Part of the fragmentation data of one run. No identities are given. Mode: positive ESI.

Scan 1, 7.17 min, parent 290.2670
{"mz": [290.2674, 242.2475, 243.2502, 118.0844, 273.2644, 148.9034, 242.9462, 210.2236, 145.0981, 234.1367, 112.9912, 220.9826, 267.9596, 114.0940, 147.1165, 188.9661, 230.9292, 230.1465], "intensity": [100, 28, 11, 10, 7, 6, 4, 4, 4, 4, 4, 4, 4, 4, 3, 3, 3, 3]}

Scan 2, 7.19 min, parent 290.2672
{"mz": [290.2674, 242.2475, 118.0850, 228.2353, 243.2542, 244.2477, 229.0488, 145.0454, 261.7830, 122.0872, 165.9704, 179.9897, 211.9501, 245.1069, 145.0958, 158.9316, 88.0754, 102.0872], "intensity": [100, 35, 7, 4, 4, 4, 4, 3, 3, 3, 3, 3, 3, 3, 3, 3, 2, 2]}

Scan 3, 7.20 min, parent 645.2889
{"mz": [581.2354, 582.2426, 583.2473, 295.1050, 591.7424, 576.2227, 613.2669, 585.7784, 360.6941, 491.2655, 577.3841, 585.8267, 244.1199, 522.2305, 556.9333, 237.1248, 323.3926, 498.8464], "intensity": [100, 49, 36, 28, 27, 25, 24, 24, 23, 23, 23, 23, 22, 22, 22, 21, 21, 21]}

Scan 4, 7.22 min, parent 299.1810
{"mz": [299.1837, 231.9557, 283.9662, 185.1499, 164.0937, 257.2471, 276.9372, 220.9648, 265.9500, 272.0506, 296.9185, 204.9333, 253.2464, 133.9065, 158.9240, 240.2394, 267.9172, 180.9816], "intensity": [100, 16, 15, 14, 13, 13, 13, 13, 13, 13, 13, 12, 12, 12, 12, 12, 11, 11]}

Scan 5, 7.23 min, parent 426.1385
{"mz": [426.1420, 208.8695, 351.4035, 285.9786, 395.4466, 296.1132, 169.0691, 410.1408, 305.9227, 364.2177, 411.1652, 238.1064, 265.0712, 334.0949, 345.4115, 423.2013, 315.0402, 322.9918], "intensity": [100, 49, 44, 42, 41, 39, 38, 38, 37, 37, 36, 34, 31, 31, 31, 31, 29, 29]}

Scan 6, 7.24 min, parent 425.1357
{"mz": [425.1380, 339.0752, 294.9601, 380.9349, 376.3420, 126.0387, 346.9334, 342.1716, 184.9408, 421.0545, 147.9528, 279.0775, 313.1993, 309.1125, 237.0695, 343.1995, 358.8631, 398.8893], "intensity": [100, 12, 11, 11, 10, 10, 10, 10, 10, 9, 9, 9, 9, 8, 8, 8, 8, 8]}

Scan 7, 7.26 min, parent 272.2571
{"mz": [254.2474, 272.2574, 255.2505, 100.0756, 256.2492, 191.9820], "intensity": [100, 65, 23, 15, 4, 3]}

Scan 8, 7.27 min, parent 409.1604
{"mz": [409.1618, 370.0215, 279.0111, 304.9210, 275.0097, 172.9547, 338.8700, 242.1402, 298.8455, 339.2255, 338.9286, 255.9711, 232.9022, 332.1443, 286.9791, 395.1538, 214.8892, 382.9263], "intensity": [100, 6, 6, 5, 5, 5, 5, 5, 5, 5, 4, 4, 4, 4, 4, 4, 4, 4]}

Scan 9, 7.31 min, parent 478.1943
{"mz": [478.1969, 297.1253, 378.1773, 450.2027, 271.1046, 460.1812, 198.1078, 344.1720, 457.7332, 276.9074, 269.0945, 440.3962, 327.0570, 421.8391, 451.1910, 444.0037, 135.0074, 165.0256], "intensity": [100, 25, 17, 16, 14, 13, 12, 12, 12, 11, 10, 10, 10, 10, 10, 10, 10, 10]}

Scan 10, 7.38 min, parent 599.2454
{"mz": [287.1377, 271.1039, 272.1152, 227.1150, 270.1071, 288.1368, 269.1295, 211.0989, 151.0580, 255.1154, 334.8521, 368.8358, 313.1207, 304.9211, 597.2224, 185.0986, 437.1155, 213.1017], "intensity": [100, 19, 16, 16, 12, 11, 10, 8, 7, 7, 7, 7, 7, 7, 6, 6, 6, 6]}

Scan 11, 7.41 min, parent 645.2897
{"mz": [581.2352, 582.2400, 416.1938, 386.1880, 613.2669, 614.2675, 432.1863, 583.2495, 417.2037, 448.2197, 118.0608, 323.1136, 503.9268, 447.2141, 155.1136, 400.1784, 186.1262, 400.2063], "intensity": [100, 50, 41, 24, 20, 19, 12, 12, 11, 11, 10, 10, 10, 9, 9, 9, 9, 8]}

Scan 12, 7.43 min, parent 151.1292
{"mz": [135.1035, 134.0957, 151.1297, 136.1068, 120.0789, 149.1221], "intensity": [100, 37, 18, 16, 13, 4]}

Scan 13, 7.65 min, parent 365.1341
{"mz": [365.1369, 250.9239, 254.9119, 345.2008, 183.9792, 161.9364, 253.9342, 177.0090, 161.0941, 200.9302, 196.1295, 224.9618, 231.0047, 130.9704, 206.9325, 276.0801, 320.1118, 247.8439], "intensity": [100, 15, 14, 14, 13, 13, 13, 12, 12, 12, 12, 12, 12, 11, 11, 11, 11, 11]}

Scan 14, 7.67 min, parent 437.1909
{"mz": [437.1926, 168.9475, 331.2093, 172.8972, 213.1569, 176.0175, 223.8617, 287.0804, 422.8904, 205.9632, 374.8842, 382.9417, 358.1514, 341.9730, 270.1927, 324.9191, 329.9609, 333.1027], "intensity": [100, 21, 19, 17, 15, 14, 14, 14, 14, 13, 13, 13, 13, 13, 12, 12, 12, 12]}

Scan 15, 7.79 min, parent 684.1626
{"mz": [656.1664, 657.1702, 658.1683, 638.1561, 522.1365, 684.1687, 521.1373, 593.1543, 612.1808, 527.4536, 479.9855, 638.2143, 412.1749, 315.1498, 404.1815, 634.6412, 654.1714, 350.9486], "intensity": [100, 54, 33, 27, 25, 18, 16, 16, 14, 13, 12, 12, 12, 11, 11, 11, 11, 10]}

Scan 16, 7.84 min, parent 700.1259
{"mz": [672.1323, 690.1425, 700.1257, 673.1386, 655.1180, 644.0054, 654.1253, 679.1395, 698.1284, 674.1564, 642.1230, 691.1331, 646.1086, 660.1215, 616.1711, 663.6075, 647.1078, 606.5072], "intensity": [100, 63, 49, 38, 28, 27, 27, 19, 18, 18, 17, 16, 15, 15, 14, 14, 13, 13]}

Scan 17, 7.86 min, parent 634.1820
{"mz": [616.1735, 617.1774, 557.1611, 549.0380, 360.9208, 614.1758, 632.1691, 632.2567, 616.0579, 445.9012, 632.6721, 551.6058, 615.5837, 627.1179, 361.9841, 560.4519, 136.0767, 594.6021], "intensity": [100, 57, 39, 32, 32, 28, 28, 27, 26, 24, 24, 23, 23, 22, 21, 21, 21, 21]}

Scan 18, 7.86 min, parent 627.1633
{"mz": [624.0281, 616.1774, 617.1752, 430.1942, 365.0386, 542.0029, 627.1676, 599.6403, 622.0383, 418.1723, 304.9479, 483.0205, 505.6614, 420.7280, 618.1724, 623.0255, 513.0546, 568.4190], "intensity": [100, 96, 29, 18, 16, 16, 15, 15, 15, 14, 14, 14, 13, 13, 13, 13, 13, 13]}

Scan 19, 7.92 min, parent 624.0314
{"mz": [622.0300, 540.0064, 477.9893, 393.9696, 558.0151, 475.9932, 455.9877, 395.9655, 415.9708, 624.0291, 331.9528, 541.0107], "intensity": [100, 11, 7, 6, 5, 4, 4, 4, 3, 3, 3, 3]}

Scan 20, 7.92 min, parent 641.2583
{"mz": [313.1213, 641.2634, 323.1010, 355.1274, 356.1411, 314.1234, 639.1569, 601.9845, 569.0745, 616.1783, 557.4129, 619.2042, 281.0943, 428.0631, 458.0062, 535.4324, 557.1545, 388.1710], "intensity": [100, 96, 80, 61, 54, 52, 46, 43, 39, 39, 37, 37, 35, 35, 35, 34, 34, 33]}

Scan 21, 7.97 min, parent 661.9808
{"mz": [617.1798, 618.1785, 659.9797, 619.1790, 572.4355, 558.1701, 463.4739, 616.1738, 403.4655, 589.8992, 638.8746, 391.1328, 582.1402, 496.5731, 627.2474, 573.7982, 597.2402, 613.8267], "intensity": [100, 94, 51, 32, 14, 13, 13, 13, 12, 12, 12, 11, 11, 11, 11, 11, 11, 10]}

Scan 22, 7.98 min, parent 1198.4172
{"mz": [616.1759, 617.1801, 1198.4213, 614.1702, 618.1840, 719.6575, 615.1824, 188.0699, 236.1635, 615.8112, 723.2657, 777.3021, 583.2660, 986.7595, 1196.4608, 557.1684, 1041.1990, 452.3207], "intensity": [100, 62, 52, 16, 13, 9, 7, 7, 6, 6, 6, 6, 6, 6, 6, 5, 5, 5]}

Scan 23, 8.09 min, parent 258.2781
{"mz": [258.2786, 188.9405, 246.9957, 158.0172, 233.1271, 254.0326, 104.9810, 149.0443, 147.0827, 156.9956, 184.9554, 235.9953, 128.0510, 219.9396, 140.9190, 164.9975, 139.8932, 203.1056], "intensity": [100, 9, 8, 8, 8, 8, 7, 7, 6, 6, 6, 6, 6, 6, 6, 6, 5, 5]}

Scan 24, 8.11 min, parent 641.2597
{"mz": [416.1900, 613.2605, 131.0046, 164.0708, 386.1971, 359.3763, 249.9540, 357.1250, 540.4358, 305.9055, 400.1665, 492.2144, 499.8516, 605.2435, 305.8602, 464.0784, 595.8647, 184.0279], "intensity": [100, 87, 73, 57, 57, 55, 50, 49, 49, 48, 48, 48, 48, 47, 46, 46, 45, 43]}

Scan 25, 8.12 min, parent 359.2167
{"mz": [359.2184, 302.9642, 349.0275, 277.0798, 219.9454, 323.0635, 265.1296, 320.1262, 341.1234, 220.0163, 346.0759, 232.9296, 192.9622, 203.9118, 234.1614, 295.1962, 357.2081, 274.0107], "intensity": [100, 19, 16, 15, 15, 15, 14, 13, 13, 12, 12, 12, 12, 12, 12, 11, 11, 11]}

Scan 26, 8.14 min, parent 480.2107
{"mz": [480.2107, 282.9041, 450.1674, 365.0425, 204.1222, 299.1393, 227.1312, 285.1189, 471.6806, 354.0424, 196.0710, 324.0011, 223.0911, 239.1177, 315.9522, 335.1508, 452.4009, 394.1891], "intensity": [100, 17, 17, 15, 15, 15, 14, 14, 13, 13, 13, 13, 12, 12, 11, 11, 11, 11]}

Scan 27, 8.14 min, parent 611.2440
{"mz": [555.1649, 557.1659, 611.2493, 556.1667, 494.1904, 496.1555, 476.1758, 373.1345, 411.4559, 251.0122, 477.1957, 362.8896, 397.8248, 461.5564, 516.4729, 498.1464, 581.9505, 451.1998], "intensity": [100, 57, 45, 38, 36, 36, 35, 29, 22, 22, 21, 20, 20, 20, 20, 19, 19, 18]}

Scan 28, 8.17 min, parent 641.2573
{"mz": [641.2542, 281.0927, 313.1180, 216.0608, 299.1120, 532.8792, 598.9438, 305.0997, 492.6826, 540.4449, 343.1407, 535.9479, 135.0097, 355.1278, 356.1472, 529.1324, 310.1401, 638.1556], "intensity": [100, 64, 63, 55, 51, 46, 44, 36, 34, 34, 34, 33, 32, 31, 31, 31, 31, 30]}

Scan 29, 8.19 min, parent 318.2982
{"mz": [318.2996, 270.2816, 316.2816, 171.0755, 256.8477, 192.9819, 115.0335, 266.7786, 300.2843, 166.9411, 107.9628, 151.1119, 157.9274, 163.0782, 270.9524, 224.2342, 147.8949, 207.1303], "intensity": [100, 35, 21, 14, 14, 14, 13, 13, 13, 13, 13, 12, 12, 12, 12, 11, 11, 10]}

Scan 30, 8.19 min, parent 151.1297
{"mz": [135.1034, 151.1310, 134.0956, 136.1059, 120.0803, 132.0009, 106.0639, 118.0623], "intensity": [100, 21, 21, 15, 9, 4, 4, 3]}

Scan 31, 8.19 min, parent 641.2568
{"mz": [641.2585, 327.1365, 639.1619, 579.4810, 444.9860, 153.0754, 265.1006, 309.1171, 637.6735, 313.1247, 249.1021, 281.0914, 420.8427, 277.0983, 225.1023, 356.1476, 441.8010, 337.0922], "intensity": [100, 31, 31, 31, 29, 27, 27, 27, 27, 26, 25, 25, 25, 25, 24, 24, 24, 24]}

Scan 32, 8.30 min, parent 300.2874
{"mz": [282.2791, 300.2895, 283.2889, 131.9197, 282.1851, 100.0713, 232.9236, 239.2381, 284.2851, 163.1519, 251.1795, 217.0566, 257.2418, 137.9626, 199.0671, 222.1796, 287.1628, 257.0200], "intensity": [100, 54, 26, 7, 6, 6, 6, 6, 6, 6, 6, 5, 5, 5, 5, 5, 5, 5]}

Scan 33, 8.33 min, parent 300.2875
{"mz": [282.2787, 300.2874, 283.2820, 100.0752, 267.0028, 281.0728, 171.0833, 253.9724, 254.2864, 239.2459, 167.0825, 257.2465, 298.3127, 190.9796, 189.0401, 276.1067, 276.2655, 275.2674], "intensity": [100, 51, 31, 14, 10, 9, 9, 9, 9, 8, 7, 7, 7, 7, 7, 7, 7, 7]}

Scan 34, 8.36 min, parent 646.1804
{"mz": [644.0081, 337.1023, 338.1096, 329.2085, 545.7230, 213.8839, 314.9767, 388.1708, 616.1470, 434.0811, 438.2564, 587.2053, 181.1287, 646.1880, 600.2938, 613.2556, 274.0107, 314.1508], "intensity": [100, 49, 19, 18, 13, 12, 11, 10, 10, 10, 10, 10, 10, 10, 9, 9, 9, 9]}

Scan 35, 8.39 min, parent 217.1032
{"mz": [195.0495, 105.0320, 160.9908, 179.0037, 197.0141, 217.1042, 215.0167, 165.9927, 198.0167, 201.1222, 147.9807, 148.0087, 135.1023, 213.9568, 92.9987, 177.0435, 201.0037, 146.9947], "intensity": [100, 91, 79, 71, 67, 64, 35, 35, 34, 30, 23, 22, 20, 19, 18, 17, 17, 16]}

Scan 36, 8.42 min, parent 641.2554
{"mz": [337.1023, 641.2621, 371.3784, 386.1855, 376.8058, 339.1012, 529.4761, 166.0628, 299.1332, 398.1507, 129.1004, 324.9373, 355.1445, 472.9353, 581.2414, 149.0590, 338.1150, 622.0252], "intensity": [100, 56, 41, 31, 28, 27, 27, 27, 27, 26, 26, 26, 26, 26, 26, 25, 25, 25]}

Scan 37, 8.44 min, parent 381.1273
{"mz": [381.1284, 196.0600, 337.9551, 337.0228, 287.1109, 234.9479, 311.9536, 342.2235, 149.0560, 245.0853, 370.0449, 211.9529, 339.7832, 296.8914, 349.0091, 143.0867, 273.9055, 308.8925], "intensity": [100, 17, 16, 16, 14, 13, 13, 12, 12, 12, 12, 11, 11, 11, 11, 11, 11, 11]}

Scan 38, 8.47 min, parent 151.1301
{"mz": [135.1040, 134.0959, 151.1314, 120.0802, 136.1071, 137.1069, 121.0835], "intensity": [100, 49, 20, 12, 12, 3, 3]}

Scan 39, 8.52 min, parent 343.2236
{"mz": [343.2224, 319.1394, 201.9358, 254.0802, 163.0756, 140.9166, 295.1859, 131.0000, 341.2065, 223.8766, 244.9231, 305.2444, 265.1783, 105.0299, 160.9250, 274.1623, 327.3020], "intensity": [100, 14, 13, 12, 12, 12, 10, 10, 10, 9, 9, 9, 8, 8, 7, 7, 6]}

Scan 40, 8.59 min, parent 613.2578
{"mz": [557.1636, 611.2381, 558.1664, 613.2627, 555.1648, 430.1742, 581.2426, 556.1666, 498.1545, 252.1301, 412.1690, 381.8643, 569.9105, 520.2251, 327.1379, 550.2330, 325.1346, 432.6625], "intensity": [100, 22, 22, 21, 20, 18, 16, 14, 13, 12, 12, 11, 11, 10, 10, 10, 10, 10]}

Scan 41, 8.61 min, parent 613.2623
{"mz": [557.1626, 558.1650, 611.2485, 613.2628, 556.1601, 543.1475, 498.1400, 522.2002, 555.1636, 583.2674, 557.4695, 327.1870, 514.9368, 528.1307, 407.0036, 190.0047, 397.3888, 430.1726], "intensity": [100, 37, 15, 13, 11, 10, 10, 9, 9, 9, 8, 8, 8, 8, 8, 8, 8, 8]}

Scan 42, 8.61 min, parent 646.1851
{"mz": [644.0120, 646.1806, 581.2327, 631.1656, 521.2094, 603.1597, 129.1027, 406.2010, 581.3560, 604.1660, 613.1575, 343.2221, 546.1280, 311.1423, 251.1166, 230.0985, 426.2000, 605.0482], "intensity": [100, 11, 9, 9, 9, 7, 7, 7, 7, 7, 7, 6, 6, 6, 6, 6, 6, 6]}

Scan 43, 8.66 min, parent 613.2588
{"mz": [557.1609, 558.1613, 498.1499, 555.1614, 556.1746, 565.9598, 282.8978, 569.0557, 533.0497, 545.1843, 562.0982, 361.9732, 505.9799, 545.8444, 589.1538, 552.4576, 453.1892, 591.9996], "intensity": [100, 47, 35, 35, 22, 18, 17, 16, 15, 14, 14, 14, 14, 13, 13, 13, 13, 13]}

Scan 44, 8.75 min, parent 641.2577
{"mz": [386.1852, 387.2050, 358.1547, 641.2623, 389.1596, 622.0225, 344.1645, 325.1237, 499.8472, 465.9410, 556.6565, 342.8532, 577.0784, 354.1400, 431.1837, 111.0974, 133.0628, 155.0814], "intensity": [100, 78, 65, 63, 55, 55, 51, 44, 44, 42, 40, 40, 39, 38, 38, 37, 37, 37]}

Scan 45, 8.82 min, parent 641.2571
{"mz": [370.1571, 386.1890, 641.2612, 412.1645, 430.1770, 344.1727, 415.1464, 195.1164, 146.0636, 431.1734, 159.0772, 355.1418, 537.8389, 403.1900, 356.1300, 413.1737, 328.1379, 371.1687], "intensity": [100, 67, 66, 65, 51, 46, 42, 42, 40, 40, 38, 38, 37, 34, 33, 32, 31, 31]}

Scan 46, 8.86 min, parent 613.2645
{"mz": [557.1647, 558.1641, 301.1462, 266.8467, 498.1652, 455.1271, 501.7712, 251.1196, 613.2682, 529.1783, 542.1351, 285.1179, 227.1103, 287.1546, 581.2251, 381.0479, 499.1592, 388.1669], "intensity": [100, 49, 24, 14, 14, 13, 13, 13, 13, 12, 12, 12, 12, 12, 12, 11, 11, 10]}

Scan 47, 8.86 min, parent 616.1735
{"mz": [616.1763, 557.1633, 558.1677, 498.1507, 301.1534, 613.2576, 614.1811, 555.1836, 614.2719, 499.1492, 582.2437, 352.8976, 323.8940, 613.8817, 396.8650, 285.1078, 464.9663, 559.1783], "intensity": [100, 89, 28, 14, 12, 9, 8, 7, 7, 7, 7, 6, 6, 6, 5, 5, 5, 5]}

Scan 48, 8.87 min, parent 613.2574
{"mz": [557.1630, 613.2665, 346.1186, 498.1542, 558.1611, 350.9189, 555.1594, 536.2476, 224.0971, 328.1415, 284.0802, 507.9781, 493.8186, 301.1523, 369.2259, 348.2249, 483.1564, 242.1435], "intensity": [100, 24, 18, 18, 17, 16, 15, 15, 14, 14, 13, 13, 13, 12, 12, 12, 12, 11]}

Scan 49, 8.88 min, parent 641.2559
{"mz": [430.1806, 500.9646, 431.1898, 494.1813, 418.0424, 554.3159, 436.1841, 187.1295, 289.0599, 507.3548, 371.1826, 247.8848, 286.9759, 301.9052, 538.8916, 330.9632, 405.7797, 539.3907], "intensity": [100, 71, 70, 67, 64, 64, 63, 61, 61, 59, 53, 52, 52, 52, 52, 51, 51, 49]}

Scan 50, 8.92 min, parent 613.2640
{"mz": [557.1622, 555.1748, 556.1802, 498.1493, 558.1616, 561.3194, 566.6602, 557.3891, 574.9479, 568.8890, 540.0055, 499.1579, 597.2452, 475.3228, 534.6586, 322.9061, 506.1898, 528.1211], "intensity": [100, 27, 25, 21, 20, 16, 14, 13, 13, 12, 12, 11, 11, 11, 11, 11, 11, 11]}

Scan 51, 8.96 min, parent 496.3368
{"mz": [184.0731, 496.3398, 125.0000, 367.2437, 400.3933, 104.1130, 400.4371, 493.3409, 393.8810, 410.9555, 227.0892, 402.1515, 166.0652, 185.0788, 274.9603, 465.1936, 181.0272, 197.8922], "intensity": [100, 32, 10, 7, 7, 7, 7, 7, 6, 6, 6, 6, 6, 6, 6, 6, 6, 6]}

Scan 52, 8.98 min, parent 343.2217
{"mz": [343.2237, 188.9306, 323.2173, 163.0724, 341.2092, 207.0671, 309.0077, 190.9301, 281.0493, 192.9816, 261.0300, 123.1155, 181.9253, 193.9976, 225.1649, 302.0123, 232.0890, 282.9677], "intensity": [100, 11, 10, 9, 9, 7, 7, 6, 6, 6, 6, 6, 6, 6, 6, 6, 5, 5]}

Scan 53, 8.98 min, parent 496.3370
{"mz": [184.0719, 496.3396, 166.0652, 318.1884, 313.2659, 459.4381, 236.8827, 476.6731, 188.9114, 398.8536, 265.2009, 391.3808, 151.1216, 317.0782, 444.0373, 185.0796, 450.8150, 488.9127], "intensity": [100, 33, 12, 8, 7, 7, 7, 7, 6, 6, 6, 6, 6, 6, 6, 6, 6, 6]}

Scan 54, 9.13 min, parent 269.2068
{"mz": [269.2081, 250.8735, 203.9260, 266.9962, 186.9253, 253.0913, 119.0880, 200.9838, 236.9654, 238.1556, 252.9425, 95.0656, 206.9383, 130.9317, 221.1868, 225.2186, 175.9171, 170.9271], "intensity": [100, 12, 11, 10, 10, 10, 10, 9, 9, 9, 9, 8, 8, 8, 8, 7, 7, 7]}

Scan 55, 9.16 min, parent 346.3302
{"mz": [346.3311, 298.3049, 299.3089, 309.1791, 280.0027, 303.2274, 131.0478, 302.9572, 296.9974, 317.9506, 311.3210, 265.9825, 344.1662, 344.2244, 158.9291, 301.9293, 285.1177, 308.3258], "intensity": [100, 35, 30, 15, 15, 15, 14, 14, 13, 13, 12, 12, 12, 11, 11, 11, 10, 10]}

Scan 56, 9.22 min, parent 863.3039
{"mz": [622.0287, 242.2817, 589.8073, 701.6981, 757.7067, 243.2777, 378.9836, 583.2666, 558.0263, 242.2301, 527.3574, 623.0319, 539.9960, 383.1678, 669.8099, 624.0422, 365.1413, 591.2968], "intensity": [100, 45, 12, 10, 9, 9, 9, 9, 8, 8, 8, 8, 8, 7, 7, 7, 7, 7]}

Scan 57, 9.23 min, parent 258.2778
{"mz": [258.2808, 139.1150, 103.0728, 236.9440, 95.0811, 120.9959, 140.9213, 239.1856, 250.9404, 128.1545, 198.1078, 216.0022, 217.8929, 241.9514, 198.9855, 219.1226, 165.9037, 182.0219], "intensity": [100, 10, 8, 8, 8, 7, 7, 7, 7, 7, 7, 6, 6, 6, 6, 6, 6, 6]}

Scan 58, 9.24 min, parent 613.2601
{"mz": [557.1647, 432.8070, 558.0093, 595.2379, 555.1672, 560.5509, 556.1561, 511.9598, 540.0146, 242.2796, 546.7600, 470.9849, 498.1476, 411.0240, 600.2985, 239.0809, 556.1869, 232.9235], "intensity": [100, 29, 28, 27, 26, 24, 24, 23, 23, 23, 21, 21, 21, 20, 20, 20, 20, 19]}

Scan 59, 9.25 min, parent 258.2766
{"mz": [258.2790, 198.9153, 175.9830, 216.0489, 215.9466, 256.2704, 125.0909, 212.0367, 224.0046, 240.2344, 160.0122, 207.8783, 202.9835, 193.0064, 217.1532, 246.9861, 134.0447, 206.9267], "intensity": [100, 11, 10, 10, 9, 8, 8, 7, 7, 7, 7, 7, 6, 6, 6, 6, 5, 5]}

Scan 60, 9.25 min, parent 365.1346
{"mz": [365.1346, 351.3064, 308.9761, 105.0686, 193.8866, 341.2224, 239.1301, 237.9252, 333.1751, 359.2402, 359.7836, 348.1132, 263.0854, 320.9420, 363.0753, 326.2009, 353.1666, 303.0579], "intensity": [100, 10, 10, 10, 9, 9, 8, 8, 8, 8, 8, 8, 8, 8, 8, 7, 7, 7]}

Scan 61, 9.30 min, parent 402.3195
{"mz": [313.2734, 341.2703, 402.3166, 164.0928, 358.0081, 384.3106, 116.9712, 359.9952, 378.9992, 255.9234, 356.9092, 314.2763, 182.9710, 328.9025, 244.8701, 373.9599, 320.9385, 161.0916], "intensity": [100, 36, 32, 28, 24, 21, 17, 16, 16, 15, 15, 14, 14, 14, 14, 14, 13, 13]}

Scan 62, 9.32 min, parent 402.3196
{"mz": [313.2705, 402.3251, 314.2758, 384.3110, 341.2650, 360.0030, 385.1068, 368.0070, 333.3790, 146.0900, 256.8669, 248.1011, 129.9884, 176.9350, 359.2481, 176.0440, 103.0366, 123.1156], "intensity": [100, 36, 35, 30, 18, 15, 15, 15, 13, 13, 13, 13, 13, 12, 12, 12, 12, 11]}

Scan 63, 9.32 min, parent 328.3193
{"mz": [328.3211, 310.3123, 285.2876, 237.9163, 303.3005, 100.0808, 243.0532, 253.9407, 268.9707, 106.0871, 118.0824, 176.8873, 286.2757, 326.2162, 252.9648, 300.2891, 110.9968, 219.8865], "intensity": [100, 82, 22, 16, 16, 15, 14, 14, 13, 12, 12, 12, 12, 12, 11, 11, 11, 11]}

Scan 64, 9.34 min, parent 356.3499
{"mz": [356.3501, 152.0725, 260.1724, 338.3498, 311.9501, 308.1374, 136.9476, 162.1392, 224.9381, 186.9527, 310.9491, 163.0731, 317.2167, 213.1047, 288.9179, 303.2693, 332.9359, 314.2180], "intensity": [100, 15, 14, 13, 13, 13, 12, 12, 12, 11, 11, 11, 11, 11, 10, 10, 10, 10]}

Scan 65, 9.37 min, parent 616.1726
{"mz": [557.1596, 616.1727, 614.1762, 558.1625, 341.2023, 559.1764, 452.1559, 556.5441, 499.1508, 556.1793, 533.0082, 388.9085, 505.7649, 349.7866, 376.9720, 498.1543, 218.9520, 543.1229], "intensity": [100, 99, 19, 19, 17, 16, 14, 13, 13, 13, 11, 11, 11, 11, 11, 11, 11, 10]}

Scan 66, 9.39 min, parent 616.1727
{"mz": [557.1627, 616.1779, 558.1703, 614.1778, 256.2804, 491.1336, 511.1861, 485.1447, 557.7937, 270.9721, 393.7985, 384.9819, 135.0052, 341.2082, 398.8222, 613.1653, 274.8318, 359.0295], "intensity": [100, 81, 39, 15, 14, 12, 11, 10, 10, 10, 10, 10, 9, 9, 9, 9, 8, 8]}

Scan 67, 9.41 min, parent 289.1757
{"mz": [289.1768, 253.0567, 140.0675, 185.0926, 202.9270, 188.9417, 218.9285, 221.1278, 241.9392, 244.9046, 287.3212, 249.9195, 135.0792, 264.9225, 213.1280, 221.9246, 222.9011, 256.9339], "intensity": [100, 12, 11, 11, 11, 10, 10, 9, 9, 9, 9, 9, 9, 9, 8, 8, 8, 8]}

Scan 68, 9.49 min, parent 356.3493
{"mz": [356.3503, 221.9779, 295.9182, 325.1884, 354.1850, 294.2362, 329.9745, 135.0121, 295.2029, 313.3119, 201.0488, 258.8835, 248.0917, 251.9529, 322.7382, 309.1723, 279.9129, 354.3291], "intensity": [100, 14, 14, 14, 12, 12, 11, 11, 11, 10, 10, 10, 10, 10, 10, 9, 9, 9]}

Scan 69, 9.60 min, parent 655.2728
{"mz": [655.2716, 365.1391, 366.1370, 614.1995, 444.1962, 623.2521, 616.1721, 403.1700, 446.2055, 261.9538, 490.1865, 431.1568, 316.1470, 617.1810, 212.0890, 317.1705, 374.1436, 215.1140], "intensity": [100, 25, 21, 18, 16, 16, 15, 13, 13, 11, 11, 10, 10, 10, 9, 9, 9, 9]}

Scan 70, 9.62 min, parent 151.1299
{"mz": [135.1038, 134.0954, 151.1313, 136.1072, 120.0802], "intensity": [100, 30, 17, 15, 13]}

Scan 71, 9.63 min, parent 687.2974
{"mz": [655.2742, 656.2747, 623.2443, 365.1325, 386.1852, 385.1706, 366.1324, 657.2803, 417.2014, 547.2231, 609.2104, 624.2468, 563.2252, 444.1851, 358.1495, 400.2002, 596.2667, 358.1909], "intensity": [100, 56, 19, 18, 17, 16, 12, 12, 11, 11, 10, 10, 9, 9, 9, 8, 8, 8]}

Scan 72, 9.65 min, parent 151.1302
{"mz": [135.1038, 134.0964, 136.1057, 151.1299, 120.0802], "intensity": [100, 31, 13, 13, 8]}

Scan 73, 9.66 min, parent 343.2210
{"mz": [163.0742, 105.0326, 343.2209, 164.0796, 341.2066, 165.0794, 273.0333, 320.8711, 230.9475, 245.0011, 332.9903, 106.0359, 168.9891, 198.9717, 170.0774, 191.8802, 326.1689, 301.1519], "intensity": [100, 51, 17, 8, 8, 6, 6, 5, 5, 5, 5, 5, 5, 5, 5, 5, 5, 5]}

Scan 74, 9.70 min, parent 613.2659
{"mz": [557.1662, 613.2603, 598.2441, 555.1655, 365.1354, 558.1588, 574.0129, 103.0486, 187.0587, 482.5528, 499.9228, 548.0827, 239.1118, 408.8684, 588.8944, 335.8836, 496.9636, 304.8725], "intensity": [100, 49, 37, 36, 35, 31, 24, 23, 23, 22, 22, 22, 21, 21, 21, 20, 20, 18]}

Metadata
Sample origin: Actinomyces naeslundii
Instrument: maXis
Material: bacterial culture extract
Time: 24 h
Medium: SHI medium
Data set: Actinomyces naeslundi oral isolate
Accession: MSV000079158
